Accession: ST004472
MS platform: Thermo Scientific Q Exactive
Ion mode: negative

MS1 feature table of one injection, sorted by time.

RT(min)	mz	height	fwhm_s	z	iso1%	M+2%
10.37	101.061	4.0e5	77	-	-	-
10.37	123.964	4.9e5	2	-	-	-
10.38	130.039	6.9e5	4	-	-	-
10.40	124.051	5.2e5	5	-	-	-
10.40	149.047	4.3e5	56	-	-	-
10.42	150.039	3.6e5	56	-	-	-
10.42	186.103	3.2e5	237	-	-	-
10.42	230.046	1.5e5	41	-	-	-
10.42	106.041	1.2e5	3	-	-	-
10.44	123.964	3.1e5	3	-	-	-
10.44	130.041	1.8e5	3	-	-	-
10.47	124.984	1.3e5	8	-	-	-
10.53	123.963	4.3e5	9	-	-	-
10.53	130.039	4.0e5	5	-	-	-
10.54	87.020	1.6e5	29	-	-	-
10.57	124.050	1.4e5	3	-	-	-
10.58	130.040	2.8e5	6	-	-	-
10.61	130.135	2.7e5	8	1	6	-
10.65	130.038	1.4e5	8	-	-	-
10.66	124.052	3.1e5	4	-	-	-
10.69	130.041	1.1e5	3	-	-	-
10.72	124.050	1.2e5	2	-	-	-
10.73	124.051	3.1e5	6	-	-	-
10.73	102.056	2.1e5	41	-	-	-
10.73	140.035	2.0e5	18	-	-	-
10.75	140.962	1.1e5	2	-	-	-
10.75	179.988	1.0e5	2	-	-	-
10.76	177.096	3.1e5	37	-	-	-
10.78	123.964	2.6e5	3	-	-	-
10.78	152.048	2.1e5	40	-	-	-
10.79	241.086	2.3e5	41	-	-	-
10.80	124.051	3.1e5	7	-	-	-
10.80	179.067	1.1e5	23	-	-	-
10.81	123.962	2.1e5	3	-	-	-
10.82	297.145	1.8e5	22	1	18	-
10.83	515.680	1.1e5	30	2	40	-
10.83	141.070	1.1e5	5	-	-	-
10.83	180.144	1.1e5	5	-	-	-
10.84	130.040	1.1e5	3	-	-	-
10.84	179.990	1.1e5	5	-	-	-
10.84	140.964	1.1e5	5	-	-	-
10.85	123.963	2.7e5	4	-	-	-
10.86	179.987	1.1e5	3	-	-	-
10.86	140.962	1.1e5	2	-	-	-
10.88	123.964	2.3e5	2	-	-	-
10.89	124.051	2.4e5	7	-	-	-
10.91	141.070	1.2e5	10	-	-	-
10.93	123.963	2.3e5	3	-	-	-
10.95	179.991	1.2e5	3	-	-	-
10.95	140.964	1.1e5	3	-	-	-
10.97	537.664	1.8e5	37	-	-	-
10.98	124.052	2.0e5	4	-	-	-
10.98	116.112	1.5e5	4	-	-	-
10.98	180.145	1.4e5	4	-	-	-
10.98	116.034	1.2e5	8	-	-	-
10.98	141.071	1.1e5	4	-	-	-
11.02	278.000	1.1e5	34	-	-	-
11.02	355.981	1.0e5	34	-	-	-
11.03	116.033	1.5e5	2	-	-	-
11.03	123.964	1.4e5	2	-	-	-
11.03	179.991	1.2e5	2	-	-	-
11.04	141.070	1.3e5	3	-	-	-
11.04	116.111	2.2e5	5	1	6	-
11.04	124.051	2.1e5	6	-	-	-
11.04	180.143	1.7e5	8	-	-	-
11.05	93.034	1.4e5	64	-	-	-
11.07	179.989	1.8e5	4	1	9	-
11.08	140.963	1.3e5	3	-	-	-
11.09	262.069	3.2e5	36	-	-	-
11.09	238.025	1.3e5	29	-	-	-
11.10	116.112	2.7e5	2	-	-	-
11.10	124.052	2.1e5	2	-	-	-
11.10	141.071	1.3e5	2	-	-	-
11.12	525.664	3.1e5	29	2	44	-
11.12	327.063	2.0e5	36	-	-	-
11.12	514.672	1.7e5	35	-	-	-
11.13	265.044	1.3e5	27	-	-	-
11.13	163.040	2.1e5	51	-	-	-
11.14	124.052	2.3e5	7	-	-	-
11.15	116.111	3.1e5	3	-	-	-
11.16	116.031	3.4e5	5	-	-	-
11.18	116.112	3.6e5	5	-	-	-
11.20	119.050	1.6e5	51	-	-	-
11.21	116.032	3.8e5	5	-	-	-
11.21	123.964	2.3e5	5	-	-	-
11.21	141.071	1.3e5	6	-	-	-
11.23	235.953	2.7e5	24	-	-	-
11.23	124.051	2.3e5	2	-	-	-
11.24	116.031	3.5e5	7	-	-	-
11.25	208.934	1.7e5	10	-	-	-
11.25	225.015	3.5e5	28	-	-	-
11.25	222.015	1.1e5	37	-	-	-
11.27	116.111	4.2e5	8	-	-	-
11.27	119.947	2.2e5	32	-	-	-
11.27	513.664	1.7e5	21	-	-	-
11.28	124.984	1.6e5	29	-	-	-
11.29	183.004	1.6e5	58	-	-	-
11.30	179.988	1.6e5	7	-	-	-
11.32	116.112	4.2e5	5	1	6	-
11.32	524.656	3.0e5	23	-	-	-
11.32	501.664	2.3e5	23	-	-	-
11.33	179.990	1.3e5	6	-	-	-
11.33	116.032	4.8e5	3	-	-	-
11.36	140.963	1.5e5	4	-	-	-
11.39	116.112	3.9e5	4	-	-	-
11.40	525.158	1.5e5	22	-	-	-
11.40	125.899	1.1e5	3	-	-	-
11.40	210.999	2.3e5	47	-	-	-
11.40	141.071	1.5e5	7	-	-	-
11.41	209.949	2.3e5	41	-	-	-
11.41	143.021	1.1e5	63	-	-	-
11.42	116.032	5.4e5	4	-	-	-
11.42	138.019	3.9e5	101	-	-	-
11.42	123.963	3.5e5	12	-	-	-
11.42	140.962	1.6e5	7	-	-	-
11.43	116.112	4.7e5	1	-	-	-
11.43	502.166	1.1e5	21	-	-	-
11.44	156.990	7.1e5	67	1	5	-
11.44	418.000	1.5e5	41	-	-	-
11.46	166.014	1.1e5	43	-	-	-
11.47	116.112	5.4e5	2	1	6	-
11.49	141.069	1.6e5	4	-	-	-
11.50	125.900	1.3e5	9	-	-	-
11.51	116.113	4.1e5	3	-	-	-
11.51	142.020	5.4e5	62	-	-	-
11.52	290.103	1.9e5	6	-	-	-
11.52	223.020	1.2e5	42	-	-	-
11.52	352.121	2.4e5	6	-	-	-
11.53	124.051	4.0e5	6	-	-	-
11.53	127.001	1.4e5	38	-	-	-
11.54	223.138	1.5e5	6	-	-	-
11.55	122.033	1.6e5	263	-	-	-
11.57	258.083	2.0e5	16	-	-	-
11.57	198.074	7.8e5	24	-	-	-
11.57	94.972	1.2e5	39	-	-	-
11.58	132.867	1.4e5	22	-	-	-
11.60	273.000	1.2e5	31	-	-	-
11.60	322.069	1.2e5	2	-	-	-
11.61	92.975	3.2e5	43	-	-	-
11.61	101.024	2.9e5	86	-	-	-
11.61	384.088	1.6e5	3	-	-	-
11.61	141.069	1.2e5	5	-	-	-
11.61	199.055	1.0e5	10	-	-	-
11.61	83.025	5.9e5	86	-	-	-
11.61	145.025	1.7e5	5	-	-	-
11.62	116.035	4.0e5	3	-	-	-
11.62	158.020	1.5e5	5	-	-	-
11.62	146.046	6.9e5	5	1	8	-
11.62	115.040	4.9e5	86	1	9	-
11.63	261.028	2.3e5	5	-	-	-
11.63	126.019	1.9e5	8	-	-	-
11.63	196.072	1.8e5	4	-	-	-
11.63	148.007	1.8e5	4	-	-	-
11.63	250.068	1.6e5	4	-	-	-
11.63	266.019	1.4e5	16	-	-	-
11.63	356.113	1.1e5	5	-	-	-
11.63	196.061	5.0e5	7	1	12	-
11.63	144.030	4.7e5	8	1	6	-
11.63	312.087	1.3e5	7	-	-	-
11.64	199.969	5.3e5	9	-	-	-
11.64	362.106	8.0e5	5	1	12	8
11.64	206.010	5.6e5	16	-	-	-
11.64	116.035	4.9e5	2	-	-	-
11.64	357.109	1.8e5	11	-	-	-
11.64	125.900	1.4e5	8	-	-	-
11.64	139.051	1.3e5	6	-	-	-
11.64	612.135	1.0e5	4	-	-	-
11.65	92.034	3.9e5	3	-	-	-
11.65	106.981	3.8e5	4	-	-	-
11.65	111.020	2.0e5	85	-	-	-
11.66	462.058	1.9e5	5	-	-	-
11.66	112.040	1.5e5	11	-	-	-
11.66	485.633	1.5e5	11	-	-	-
11.66	499.051	6.8e5	6	1	16	16
11.67	221.066	2.8e5	6	1	7	-
11.67	125.004	5.4e5	6	-	-	-
11.67	624.065	3.4e5	6	1	17	-
11.67	341.113	1.8e5	6	1	21	-
11.67	279.094	1.7e5	6	-	-	-
11.67	874.094	1.4e5	5	1	42	-
11.67	374.036	1.1e5	6	-	-	-
11.67	80.965	1.0e5	6	-	-	-
11.68	81.953	3.0e5	6	-	-	-
11.68	173.093	2.5e5	7	-	-	-
11.68	127.006	1.6e5	6	-	-	-
11.68	164.000	1.1e5	7	-	-	-
11.69	117.069	3.9e5	13	-	-	-
11.69	749.080	2.0e5	5	1	23	37
11.69	136.051	1.4e5	3	-	-	-
11.69	105.019	1.3e5	7	-	-	-
11.69	263.068	1.2e5	7	-	-	-
11.70	423.174	1.7e5	6	-	-	-
11.70	150.023	1.2e5	6	-	-	-
11.70	83.025	6.2e5	17	1	5	-
11.71	114.936	1.4e5	17	-	-	-
11.71	115.040	4.5e5	22	-	-	-
11.71	521.033	1.9e5	10	-	-	-
11.71	212.059	1.5e5	31	-	-	-
11.72	116.032	7.9e5	3	-	-	-
11.72	167.013	1.9e5	15	-	-	-
11.72	309.087	1.4e5	5	-	-	-
11.73	136.051	2.6e5	3	-	-	-
11.73	309.109	1.2e5	6	-	-	-
11.74	136.891	4.0e5	3	-	-	-
11.74	220.950	2.7e5	2	-	-	-
11.74	96.970	2.1e5	2	-	-	-
11.74	173.004	1.9e5	2	-	-	-
11.74	197.808	1.7e5	2	-	-	-
11.74	135.894	1.5e5	3	-	-	-
11.74	226.996	1.5e5	2	-	-	-
11.74	195.810	1.2e5	2	-	-	-
11.74	154.965	1.2e5	3	-	-	-
11.74	175.024	1.1e5	4	-	-	-
11.75	116.112	8.7e5	2	-	-	-
11.75	418.000	1.3e5	4	-	-	-
11.76	181.966	4.7e5	6	-	-	-
11.76	183.963	1.6e5	5	-	-	-
11.76	407.136	1.1e5	11	-	-	-
11.76	328.962	1.1e5	4	-	-	-
11.77	208.985	4.6e5	5	-	-	-
11.77	90.019	3.5e5	4	-	-	-
11.77	182.971	1.4e5	19	-	-	-
11.77	136.051	5.5e5	3	-	-	-
11.77	378.149	4.1e5	47	-	-	-
11.77	125.900	1.0e5	3	-	-	-
11.78	89.043	2.7e5	4	-	-	-
11.78	378.140	1.6e5	13	-	-	-
11.78	94.925	2.1e5	8	-	-	-
11.80	121.972	1.4e5	17	-	-	-
11.80	301.152	1.9e5	15	-	-	-
11.81	119.947	2.2e5	9	-	-	-
11.81	91.031	2.6e5	4	-	-	-
11.82	292.061	2.3e5	10	-	-	-
11.82	303.158	1.1e5	14	-	-	-
11.84	91.031	3.7e5	2	-	-	-
11.84	131.090	3.5e5	11	-	-	-
11.84	122.976	5.9e5	9	-	-	-
11.84	72.993	2.0e5	15	-	-	-
11.85	116.113	2.5e5	2	-	-	-
11.85	173.056	4.6e5	8	-	-	-
11.85	221.159	4.5e5	3	-	-	-
11.85	92.928	3.3e5	8	-	-	-
11.85	116.972	3.1e5	41	-	-	-
11.85	223.158	1.5e5	3	-	-	-
11.86	518.101	1.2e5	7	-	-	-
11.87	91.031	4.3e5	1	-	-	-
11.87	185.158	4.5e5	5	-	-	-
11.87	100.030	3.4e5	5	-	-	-
11.87	245.221	1.5e5	5	-	-	-
11.87	129.019	1.2e5	34	-	-	-
11.88	146.966	6.2e5	20	-	-	-
11.88	122.045	3.1e5	5	-	-	-
11.88	227.067	2.2e5	20	-	-	-
11.88	167.021	2.0e5	11	-	-	-
11.88	135.030	1.9e5	6	-	-	-
11.88	122.976	6.1e5	5	-	-	-
11.89	221.156	3.4e5	1	-	-	-
11.89	135.971	3.1e5	27	-	-	-
11.89	184.994	4.7e5	2	-	-	-
11.89	74.999	3.1e5	6	-	-	-
11.89	144.030	1.1e5	4	-	-	-
11.90	92.063	2.0e5	6	-	-	-
11.90	148.051	3.1e5	7	-	-	-
11.90	244.977	1.7e5	2	-	-	-
11.91	306.040	4.9e5	6	-	-	-
11.91	131.044	3.5e5	6	-	-	-
11.91	101.061	3.0e5	12	-	-	-
11.91	221.160	3.0e5	2	-	-	-
11.91	116.032	2.5e5	2	-	-	-
11.91	92.006	2.1e5	2	-	-	-
11.91	73.020	2.7e5	7	-	-	-
11.92	134.047	3.4e5	3	1	8	-
11.92	116.111	2.1e5	4	-	-	-
11.92	221.156	3.7e5	2	-	-	-
11.92	102.056	2.0e5	22	-	-	-
11.93	89.024	6.8e5	5	-	-	-
11.93	72.993	2.6e5	5	-	-	-
11.94	221.160	3.8e5	4	-	-	-
11.94	131.044	3.8e5	2	-	-	-
11.94	366.150	2.7e5	23	-	-	-
11.94	124.991	1.8e5	25	-	-	-
11.94	248.194	1.7e5	18	-	-	-
11.94	223.020	1.2e5	17	-	-	-
11.95	245.218	2.5e5	3	-	-	-
11.95	153.059	1.0e5	2	-	-	-
11.95	184.994	7.3e5	1	-	-	-
11.96	73.020	3.5e5	3	-	-	-
11.96	128.035	5.9e5	2	-	-	-
11.96	74.999	4.4e5	4	-	-	-
11.96	87.009	2.0e5	106	-	-	-
11.97	184.997	7.7e5	2	-	-	-
11.97	116.112	1.6e5	10	-	-	-
11.97	244.970	1.3e5	4	-	-	-
11.98	74.999	5.1e5	2	-	-	-
11.98	148.051	4.3e5	4	-	-	-
11.98	73.020	3.9e5	2	-	-	-
11.98	87.027	2.8e5	7	-	-	-
11.98	73.029	4.5e5	25	1	4	-
11.99	122.045	5.4e5	7	-	-	-
12.00	72.993	2.6e5	2	-	-	-
12.02	131.044	5.3e5	5	-	-	-
12.02	133.014	1.1e5	48	-	-	-
12.02	114.936	1.1e5	9	-	-	-
12.03	76.039	2.3e5	8	-	-	-
12.03	74.999	5.9e5	2	-	-	-
12.04	128.035	6.1e5	5	-	-	-
12.04	153.059	1.5e5	7	-	-	-
12.04	158.082	1.2e5	135	-	-	-
12.04	72.993	3.1e5	8	-	-	-
12.05	128.071	2.8e5	27	-	-	-
12.05	134.047	3.8e5	8	-	-	-
12.05	143.023	3.2e5	39	-	-	-
12.06	73.020	4.6e5	4	-	-	-
12.06	245.224	1.4e5	3	-	-	-
12.06	144.030	1.1e5	4	-	-	-
12.07	89.024	8.0e5	12	-	-	-
12.07	200.020	3.5e5	10	-	-	-
12.07	259.076	1.4e5	24	-	-	-
12.07	131.044	6.0e5	2	-	-	-
12.07	221.155	3.4e5	3	-	-	-
12.07	71.013	1.9e5	23	-	-	-
12.08	135.045	2.8e5	67	-	-	-
12.09	73.029	4.3e5	2	-	-	-
12.09	77.015	1.3e5	9	-	-	-
12.10	225.054	2.9e5	33	-	-	-
12.10	205.051	1.0e5	18	-	-	-
12.11	350.109	7.6e5	15	-	-	-
12.11	333.043	1.2e5	6	-	-	-
12.11	73.029	4.5e5	3	-	-	-
12.11	244.977	3.2e5	7	-	-	-
12.11	247.949	1.7e5	7	-	-	-
12.12	223.154	1.8e5	23	-	-	-
12.12	102.046	1.8e5	26	-	-	-
12.12	77.015	1.1e5	2	-	-	-
12.12	105.073	1.4e5	16	-	-	-
12.12	365.139	1.4e5	26	-	-	-
12.13	74.044	2.3e5	20	-	-	-
12.13	220.946	5.8e5	7	-	-	-
12.13	73.020	5.0e5	4	-	-	-
12.13	92.006	4.0e5	5	-	-	-
12.13	117.075	3.4e5	9	-	-	-
12.13	267.079	2.8e5	37	-	-	-
12.13	74.003	2.1e5	9	-	-	-
12.13	351.112	1.2e5	13	-	-	-
12.14	241.012	7.8e5	7	-	-	-
12.14	148.051	7.0e5	11	-	-	-
12.14	74.999	6.9e5	8	-	-	-
12.14	105.989	6.7e5	10	-	-	-
12.14	219.046	2.3e5	31	-	-	-
12.14	113.024	2.1e5	36	-	-	-
12.14	114.936	1.2e5	1	-	-	-
12.14	153.059	1.9e5	4	-	-	-
12.15	134.047	3.7e5	2	-	-	-
12.15	114.056	3.2e5	22	-	-	-
12.15	119.035	2.7e5	39	-	-	-
12.15	242.052	2.2e5	37	-	-	-
12.15	123.005	1.6e5	8	-	-	-
12.15	307.049	1.2e5	13	-	-	-
12.16	131.044	6.4e5	6	-	-	-
12.16	220.949	6.2e5	10	-	-	-
12.16	247.945	1.9e5	29	-	-	-
12.16	373.164	1.9e5	25	-	-	-
12.16	182.066	1.1e5	26	-	-	-
12.16	92.063	4.1e5	10	-	-	-
12.16	110.045	1.3e5	22	-	-	-
12.17	87.027	4.1e5	12	-	-	-
12.17	73.020	5.7e5	5	-	-	-
12.17	92.006	4.1e5	5	-	-	-
12.17	134.047	3.9e5	2	1	6	-
12.17	118.081	1.8e5	6	-	-	-
12.18	250.076	3.9e5	41	-	-	-
12.18	222.058	1.7e5	35	-	-	-
12.18	125.052	1.4e5	25	-	-	-
12.18	187.097	1.3e5	8	-	-	-
12.18	119.976	7.2e5	4	-	-	-
12.18	247.101	6.4e5	31	-	-	-
12.18	287.090	1.3e5	32	-	-	-
12.18	152.046	1.3e5	12	-	-	-
12.18	127.076	1.2e5	11	-	-	-
12.19	135.030	2.6e5	21	-	-	-
12.19	171.066	1.6e5	16	-	-	-
12.19	152.995	1.1e5	7	-	-	-
12.19	153.059	1.6e5	3	-	-	-
12.19	253.086	1.3e5	8	-	-	-
12.20	100.030	8.7e5	32	-	-	-
12.20	183.069	7.4e5	31	-	-	-
12.20	231.081	5.5e5	30	1	9	-
12.20	565.228	2.2e5	30	-	-	-
12.20	243.090	1.4e5	30	-	-	-
12.20	316.171	1.2e5	30	-	-	-
12.20	120.045	1.1e5	32	-	-	-
12.20	327.088	1.1e5	29	-	-	-
12.20	74.999	7.3e5	9	-	-	-
12.20	215.033	6.8e5	39	-	-	-
12.20	128.035	6.2e5	3	-	-	-
12.20	87.027	4.0e5	3	-	-	-
12.20	134.047	3.8e5	4	-	-	-
12.20	247.047	2.6e5	9	-	-	-
12.20	327.046	1.8e5	9	-	-	-
12.20	156.027	1.6e5	28	-	-	-
